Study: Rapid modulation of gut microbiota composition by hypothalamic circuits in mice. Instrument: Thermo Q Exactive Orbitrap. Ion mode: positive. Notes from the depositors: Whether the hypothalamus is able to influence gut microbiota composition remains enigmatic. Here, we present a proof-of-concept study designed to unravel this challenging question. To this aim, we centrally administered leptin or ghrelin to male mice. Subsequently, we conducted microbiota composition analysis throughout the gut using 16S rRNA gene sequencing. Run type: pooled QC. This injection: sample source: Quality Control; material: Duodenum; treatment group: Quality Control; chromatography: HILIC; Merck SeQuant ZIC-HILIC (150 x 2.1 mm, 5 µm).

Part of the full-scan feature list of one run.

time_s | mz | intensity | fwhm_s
907 | 137.9831 | 1.2e5 | 16
907 | 252.9767 | 1.1e5 | 13
907 | 257.9320 | 7.4e4 | 13
907 | 158.9123 | 5.9e4 | 29
907 | 345.2237 | 5.9e4 | 13
907 | 262.8874 | 5.0e4 | 16
907 | 423.9714 | 4.2e4 | 13
907 | 156.0655 | 3.9e4 | 22
907 | 219.1337 | 3.6e4 | 67
907 | 154.0861 | 3.3e4 | 77
907 | 144.1382 | 3.2e4 | 80
910 | 294.1809 | 6.1e5 | 16
910 | 197.1032 | 3.8e5 | 16
910 | 142.9385 | 2.1e5 | 35
910 | 389.2498 | 1.4e5 | 13
910 | 206.1142 | 1.3e5 | 13
910 | 322.2122 | 1.2e5 | 16
910 | 183.9650 | 1.1e5 | 38
910 | 186.1361 | 6.7e4 | 16
910 | 389.2351 | 6.4e4 | 26
910 | 115.0726 | 4.8e4 | 26
910 | 165.1022 | 4.0e4 | 70
910 | 145.0970 | 2.7e4 | 19
913 | 317.2179 | 1.7e5 | 13
913 | 345.2491 | 1.4e5 | 13
913 | 361.2440 | 1.3e5 | 13
913 | 400.2951 | 4.4e4 | 118
913 | 147.9837 | 3.3e4 | 58
916 | 144.9821 | 1.3e6 | 122
916 | 83.0628 | 3.9e5 | 61
916 | 227.1136 | 3.3e5 | 16
916 | 361.1977 | 3.0e5 | 16
916 | 326.0043 | 9.1e4 | 29
916 | 357.2489 | 7.9e4 | 38
916 | 164.9204 | 7.7e4 | 32
916 | 432.2804 | 5.9e4 | 96
916 | 428.2191 | 4.6e4 | 13
916 | 271.0743 | 4.3e4 | 54
916 | 533.3265 | 3.8e4 | 29
919 | 122.0844 | 7.3e5 | 26
919 | 326.1819 | 3.0e5 | 13
919 | 188.1393 | 1.4e5 | 19
919 | 397.2186 | 7.9e4 | 16
919 | 190.1073 | 2.9e4 | 48
919 | 110.0548 | 2.8e4 | 115
923 | 319.1397 | 9.9e5 | 13
923 | 240.1704 | 6.1e5 | 19
926 | 189.1345 | 2.0e5 | 13
926 | 83.0404 | 1.3e5 | 19
926 | 114.0911 | 1.1e5 | 35
926 | 184.1080 | 5.2e4 | 22
926 | 114.0804 | 2.8e4 | 26
929 | 130.1590 | 1.0e6 | 106
929 | 203.1389 | 2.4e5 | 19
929 | 416.2612 | 1.5e5 | 13
929 | 359.2397 | 1.1e5 | 26
929 | 375.2345 | 1.1e5 | 19
929 | 352.2957 | 9.6e4 | 314
929 | 127.0325 | 5.0e4 | 199
929 | 139.0946 | 3.7e4 | 122
929 | 200.1029 | 3.6e4 | 16
929 | 143.1179 | 3.3e4 | 138
929 | 95.0239 | 3.2e4 | 112
929 | 166.0723 | 2.8e4 | 99
932 | 317.2180 | 4.1e5 | 16
932 | 347.2285 | 2.1e5 | 13
932 | 361.2442 | 2.1e5 | 16
932 | 389.2497 | 1.2e5 | 16
932 | 356.1923 | 1.2e5 | 13
932 | 116.1069 | 1.1e5 | 675
932 | 96.0574 | 5.0e4 | 45
932 | 94.0450 | 4.6e4 | 61
932 | 114.0762 | 4.3e4 | 38
932 | 444.2811 | 3.3e4 | 26
932 | 105.9535 | 3.0e4 | 51
932 | 182.1387 | 2.8e4 | 22
935 | 123.0552 | 8.8e5 | 61
935 | 79.9898 | 6.6e5 | 16
935 | 102.0913 | 5.3e5 | 58
935 | 114.0911 | 1.5e5 | 22
935 | 223.9882 | 9.5e4 | 67
935 | 282.1784 | 6.2e4 | 16
935 | 401.1598 | 6.2e4 | 13
935 | 515.3183 | 3.5e4 | 26
935 | 112.0393 | 3.1e4 | 67
935 | 201.9908 | 3.1e4 | 51
935 | 138.0429 | 2.8e4 | 131
939 | 132.0768 | 7.3e5 | 32
939 | 136.0617 | 6.8e5 | 253
939 | 190.0974 | 1.8e5 | 16
939 | 83.0804 | 1.6e5 | 26
939 | 114.0985 | 1.4e5 | 22
939 | 384.7716 | 1.2e5 | 22
939 | 81.0424 | 1.2e5 | 22
939 | 209.9459 | 1.0e5 | 54
939 | 110.0600 | 8.8e4 | 102
939 | 478.7431 | 8.2e4 | 13
939 | 442.2767 | 8.1e4 | 13
939 | 142.9480 | 7.8e4 | 54
939 | 158.9640 | 6.5e4 | 51
939 | 115.0724 | 5.2e4 | 109
939 | 81.0642 | 5.2e4 | 32
939 | 80.9479 | 4.5e4 | 54
939 | 213.9827 | 4.2e4 | 51
939 | 241.0014 | 3.8e4 | 58
939 | 204.1230 | 3.2e4 | 32
939 | 98.0713 | 3.0e4 | 26
939 | 230.2112 | 2.8e4 | 51
939 | 228.1221 | 2.8e4 | 35
942 | 383.2034 | 1.7e5 | 19
942 | 192.0617 | 1.2e5 | 55
942 | 132.0965 | 5.2e4 | 38
942 | 90.0521 | 4.8e4 | 103
942 | 192.9443 | 4.7e4 | 45
942 | 175.9542 | 4.5e4 | 45
942 | 121.9744 | 3.3e4 | 32
942 | 150.1277 | 3.0e4 | 32
942 | 138.0581 | 3.0e4 | 67
942 | 153.1021 | 2.7e4 | 38
945 | 172.9562 | 3.4e4 | 45
948 | 139.1190 | 1.0e6 | 99
948 | 122.0844 | 9.2e5 | 22
948 | 255.1448 | 8.4e5 | 13
948 | 114.0622 | 3.7e5 | 138
948 | 86.0964 | 3.0e5 | 112
948 | 374.2393 | 1.0e5 | 19
948 | 464.2534 | 9.1e4 | 13
948 | 584.3398 | 8.5e4 | 13
948 | 150.0771 | 6.3e4 | 58
948 | 87.0440 | 5.0e4 | 22
948 | 134.1061 | 4.4e4 | 125
948 | 144.1383 | 2.9e4 | 26
951 | 165.0509 | 2.5e5 | 55
951 | 388.2548 | 1.6e5 | 16
951 | 83.0811 | 1.1e5 | 22
951 | 114.0997 | 8.9e4 | 38
951 | 414.2708 | 6.2e4 | 16
951 | 371.2396 | 4.4e4 | 26
955 | 347.2285 | 2.3e5 | 16
955 | 435.2342 | 4.6e4 | 19
958 | 151.0352 | 8.9e5 | 55
958 | 271.1523 | 3.2e5 | 13
958 | 107.9668 | 3.1e5 | 54
958 | 541.2980 | 1.7e5 | 13
958 | 418.2656 | 1.6e5 | 13
958 | 152.0360 | 1.1e5 | 58
958 | 123.0402 | 3.5e4 | 42
958 | 377.1957 | 2.9e4 | 13
958 | 172.1079 | 2.8e4 | 19
961 | 170.0923 | 1.2e6 | 19
961 | 280.6735 | 9.8e4 | 13
961 | 168.0254 | 6.6e4 | 38
961 | 192.0742 | 6.0e4 | 13
961 | 99.0553 | 5.3e4 | 247
961 | 443.2241 | 4.1e4 | 13
961 | 110.0083 | 3.8e4 | 58
961 | 80.0325 | 2.8e4 | 51
964 | 259.0857 | 1.2e6 | 16
967 | 294.2173 | 1.1e5 | 13
967 | 331.2082 | 9.7e4 | 26
967 | 375.2344 | 8.6e4 | 16
967 | 324.1661 | 8.4e4 | 16
967 | 175.1185 | 7.2e4 | 19
971 | 118.0791 | 1.2e6 | 16
971 | 164.0846 | 6.4e5 | 16
971 | 187.0698 | 6.2e5 | 16
971 | 157.0738 | 4.8e5 | 13
971 | 306.1590 | 3.1e5 | 16
971 | 311.1458 | 2.8e5 | 10
971 | 114.0629 | 2.6e5 | 61
971 | 164.0910 | 2.1e5 | 16
971 | 320.1571 | 1.9e5 | 10
971 | 333.1276 | 1.9e5 | 10
971 | 342.1387 | 1.4e5 | 10
971 | 269.1353 | 1.3e5 | 13
971 | 93.0448 | 1.3e5 | 23
971 | 256.0012 | 1.2e5 | 19
971 | 194.0325 | 9.7e4 | 13
971 | 224.0514 | 9.3e4 | 19
971 | 365.0648 | 7.5e4 | 16
971 | 339.1424 | 7.3e4 | 16
971 | 333.1151 | 6.4e4 | 13
971 | 329.2178 | 6.1e4 | 13
971 | 216.0142 | 5.2e4 | 16
971 | 387.0470 | 4.9e4 | 13
971 | 277.9831 | 3.7e4 | 19
971 | 174.1237 | 3.4e4 | 148
971 | 167.0923 | 3.4e4 | 23
971 | 166.0975 | 2.8e4 | 19
974 | 79.9897 | 7.3e5 | 38
974 | 200.0405 | 2.9e5 | 19
974 | 66.0340 | 2.4e5 | 547
974 | 409.2441 | 1.7e5 | 13
974 | 317.2181 | 1.6e5 | 19
974 | 209.0517 | 9.6e4 | 23
974 | 110.0600 | 9.4e4 | 67
974 | 471.2916 | 3.9e4 | 19
974 | 265.0124 | 3.6e4 | 13
974 | 249.1447 | 2.9e4 | 19
974 | 68.0451 | 2.7e4 | 70
977 | 274.2121 | 1.4e5 | 13
977 | 83.0814 | 1.1e5 | 10
977 | 208.1808 | 7.7e4 | 13
977 | 343.2334 | 3.6e4 | 35
977 | 246.0332 | 3.5e4 | 16
977 | 170.0812 | 2.9e4 | 23
977 | 361.1238 | 2.7e4 | 13
980 | 107.9668 | 2.9e5 | 13
980 | 124.0869 | 2.4e5 | 26
980 | 345.2238 | 1.1e5 | 45
980 | 253.1291 | 9.4e4 | 29
980 | 492.2415 | 3.8e4 | 54
984 | 161.1283 | 2.0e5 | 16
987 | 175.1077 | 1.0e5 | 26
990 | 349.2302 | 8.0e5 | 13
990 | 176.1165 | 6.6e5 | 16
990 | 83.0578 | 3.7e5 | 35
990 | 72.0808 | 2.9e5 | 19
990 | 184.1238 | 2.9e5 | 16
990 | 130.0974 | 2.8e5 | 16
990 | 371.2120 | 2.5e5 | 13
990 | 359.2384 | 2.3e5 | 10
990 | 347.2284 | 1.9e5 | 16
990 | 158.0923 | 1.8e5 | 16
990 | 83.0803 | 1.7e5 | 83
990 | 303.2023 | 1.6e5 | 13
990 | 207.1090 | 1.1e5 | 19
990 | 358.1845 | 8.7e4 | 16
990 | 381.2223 | 6.2e4 | 13
990 | 157.1084 | 3.8e4 | 32
990 | 299.1826 | 2.7e4 | 77
993 | 197.1008 | 8.9e5 | 19
993 | 79.9897 | 6.8e5 | 45
993 | 111.0553 | 5.2e5 | 51
993 | 146.1651 | 2.5e5 | 45
993 | 118.0662 | 1.8e5 | 45
993 | 219.0827 | 9.5e4 | 22
993 | 278.1529 | 9.4e4 | 22
993 | 275.0433 | 9.0e4 | 16
993 | 184.1442 | 7.7e4 | 16
993 | 213.0747 | 6.9e4 | 19
993 | 297.0252 | 4.0e4 | 13
993 | 282.1194 | 2.8e4 | 45
996 | 84.0574 | 4.5e5 | 167
996 | 489.1143 | 3.6e5 | 19
996 | 375.2345 | 2.1e5 | 13
996 | 361.1979 | 1.6e5 | 13
996 | 388.2545 | 1.3e5 | 32
996 | 260.0962 | 1.1e5 | 22
996 | 114.0342 | 9.1e4 | 22
996 | 282.0780 | 8.6e4 | 22
996 | 84.0663 | 6.1e4 | 35
996 | 130.0650 | 3.0e4 | 74
996 | 145.0971 | 2.9e4 | 267
1000 | 274.1870 | 8.8e5 | 19
1000 | 170.0923 | 8.2e5 | 16
1000 | 82.0481 | 6.6e5 | 26
1000 | 81.0425 | 1.2e5 | 116
1000 | 241.1292 | 1.1e5 | 13
1000 | 511.0963 | 6.3e4 | 22
1000 | 191.1389 | 4.6e4 | 13
1000 | 150.0913 | 3.2e4 | 58
1003 | 150.0583 | 8.9e5 | 22
1003 | 257.1241 | 7.8e5 | 13
1003 | 227.1248 | 5.1e5 | 22
1003 | 246.1809 | 4.2e5 | 13
1003 | 338.1818 | 2.3e5 | 13
1003 | 260.1714 | 2.2e5 | 16
1003 | 156.0720 | 1.9e5 | 164
1003 | 206.0551 | 1.4e5 | 116
1003 | 181.1334 | 6.7e4 | 19
1003 | 199.1315 | 4.9e4 | 16
1003 | 121.0840 | 4.1e4 | 132
1003 | 112.0393 | 2.8e4 | 170
1003 | 195.0054 | 2.8e4 | 16
1006 | 141.1134 | 6.1e5 | 55
1006 | 317.2179 | 1.9e5 | 13
1006 | 338.2070 | 8.5e4 | 16
1006 | 249.0956 | 7.7e4 | 13
1006 | 298.1506 | 6.6e4 | 13
1006 | 290.1817 | 6.0e4 | 16
1006 | 241.0016 | 4.6e4 | 16
1006 | 575.2236 | 3.5e4 | 13
1006 | 172.1079 | 3.4e4 | 13
1006 | 476.3058 | 3.2e4 | 71
1006 | 377.3240 | 2.8e4 | 51
1009 | 333.1917 | 6.8e4 | 13
1009 | 186.1237 | 4.9e4 | 32
1012 | 214.6468 | 5.6e5 | 16
1012 | 570.3241 | 4.9e5 | 16
1012 | 347.2284 | 1.8e5 | 16
1012 | 294.2171 | 1.5e5 | 13
1012 | 333.2128 | 1.4e5 | 13
1012 | 160.0967 | 1.3e5 | 129
1012 | 414.2454 | 7.7e4 | 26
1012 | 373.2188 | 6.5e4 | 16
1012 | 592.3061 | 5.2e4 | 13
1012 | 285.1189 | 4.7e4 | 13
1012 | 196.0967 | 4.4e4 | 193
1012 | 144.1382 | 3.4e4 | 534
1012 | 292.2015 | 3.4e4 | 13
1012 | 297.1187 | 3.4e4 | 32
1012 | 171.1127 | 2.9e4 | 71
1012 | 139.0958 | 2.7e4 | 151
1016 | 357.2491 | 9.0e5 | 16
1016 | 136.0481 | 5.5e5 | 157
1016 | 137.1034 | 4.0e5 | 16
1016 | 169.0945 | 2.8e5 | 19
1016 | 191.0766 | 2.2e5 | 16
1016 | 154.1235 | 2.0e5 | 16
1016 | 242.6418 | 1.9e5 | 13
1016 | 187.1804 | 1.9e5 | 13
1016 | 343.2085 | 1.7e5 | 19
1016 | 148.1098 | 1.5e5 | 13
1016 | 247.0373 | 1.4e5 | 13
1016 | 312.1774 | 1.4e5 | 29
1016 | 315.2002 | 1.1e5 | 13
1016 | 152.0220 | 6.8e4 | 64
1016 | 167.0816 | 2.8e4 | 71
1019 | 232.1653 | 3.1e5 | 16
1019 | 272.1713 | 2.9e5 | 13
1019 | 129.1022 | 2.0e5 | 55
1019 | 147.1068 | 1.5e5 | 13
1019 | 216.2069 | 1.4e5 | 13
1019 | 276.1914 | 8.5e4 | 13
1019 | 438.2345 | 4.8e4 | 13
1019 | 199.0908 | 3.7e4 | 16
1022 | 375.2345 | 5.0e4 | 13
1022 | 209.1031 | 3.5e4 | 16
1025 | 369.2493 | 3.1e5 | 16
1025 | 310.1757 | 7.2e4 | 13
1025 | 173.1284 | 6.7e4 | 48
1025 | 506.3008 | 5.9e4 | 13
1028 | 185.1283 | 7.2e5 | 19
1028 | 246.1810 | 6.3e5 | 19
1028 | 361.2190 | 4.3e4 | 13
1032 | 205.1546 | 1.6e5 | 13
1032 | 123.5943 | 1.1e5 | 13
1032 | 475.2414 | 9.6e4 | 16
1032 | 290.1820 | 8.9e4 | 13
1032 | 241.1293 | 7.9e4 | 16
1035 | 257.1242 | 4.3e5 | 16
1035 | 279.1061 | 1.1e5 | 13
1035 | 329.1927 | 1.0e5 | 16
1038 | 260.1966 | 2.0e5 | 16
1038 | 319.1972 | 4.5e4 | 13
1038 | 597.8525 | 3.5e4 | 29
1038 | 187.1441 | 3.4e4 | 16
1041 | 317.1928 | 2.4e5 | 16
1041 | 244.1654 | 1.1e5 | 13
1041 | 246.1559 | 1.0e5 | 13
1041 | 345.2128 | 7.1e4 | 23
1041 | 177.0610 | 7.0e4 | 16
1041 | 475.2871 | 5.9e4 | 13
1041 | 233.0217 | 4.0e4 | 16
1045 | 338.1819 | 2.6e5 | 13
1045 | 70.0652 | 1.1e5 | 100
1045 | 120.0947 | 9.6e4 | 141
1045 | 333.2129 | 3.4e4 | 13
1045 | 127.0978 | 3.2e4 | 232
1045 | 291.0323 | 3.0e4 | 90
1048 | 144.9821 | 1.2e6 | 39
1048 | 115.0865 | 3.1e5 | 45
1048 | 110.0600 | 9.6e4 | 35
1048 | 262.1757 | 6.5e4 | 13
1048 | 96.0574 | 4.7e4 | 151
1048 | 359.2035 | 3.8e4 | 13
1051 | 130.1590 | 1.1e6 | 45
1051 | 428.7842 | 7.9e4 | 13
1054 | 310.1757 | 9.9e4 | 13
1054 | 95.0634 | 3.7e4 | 61
1057 | 141.1134 | 5.5e5 | 16
1057 | 102.0913 | 5.1e5 | 52
1057 | 284.1349 | 2.5e5 | 13
1057 | 506.4923 | 3.7e4 | 302
1057 | 137.0511 | 3.2e4 | 80
1061 | 88.0757 | 1.0e6 | 292
1061 | 83.0580 | 3.0e5 | 61
1061 | 288.2277 | 2.9e5 | 16
1061 | 243.1085 | 2.1e5 | 23
1061 | 270.1192 | 2.1e5 | 19
1061 | 144.6176 | 1.1e5 | 13
1061 | 81.0424 | 9.1e4 | 109
1061 | 260.1713 | 8.3e4 | 16
1061 | 218.1496 | 7.2e4 | 16
1061 | 213.6389 | 7.1e4 | 16
1061 | 347.2032 | 5.2e4 | 13
1061 | 301.1866 | 4.8e4 | 13
1064 | 213.0980 | 6.7e5 | 16
1064 | 135.0877 | 9.1e4 | 103
1064 | 235.0798 | 7.5e4 | 16
1064 | 292.1011 | 7.5e4 | 16
1064 | 153.1133 | 4.3e4 | 10
1067 | 128.0705 | 6.4e5 | 106
1067 | 289.1866 | 1.7e5 | 13
1067 | 333.1876 | 4.0e4 | 22
1070 | 79.9897 | 5.5e5 | 64
1070 | 265.0903 | 5.8e4 | 23
1070 | 278.1278 | 3.4e4 | 32
1070 | 183.9650 | 3.3e4 | 190
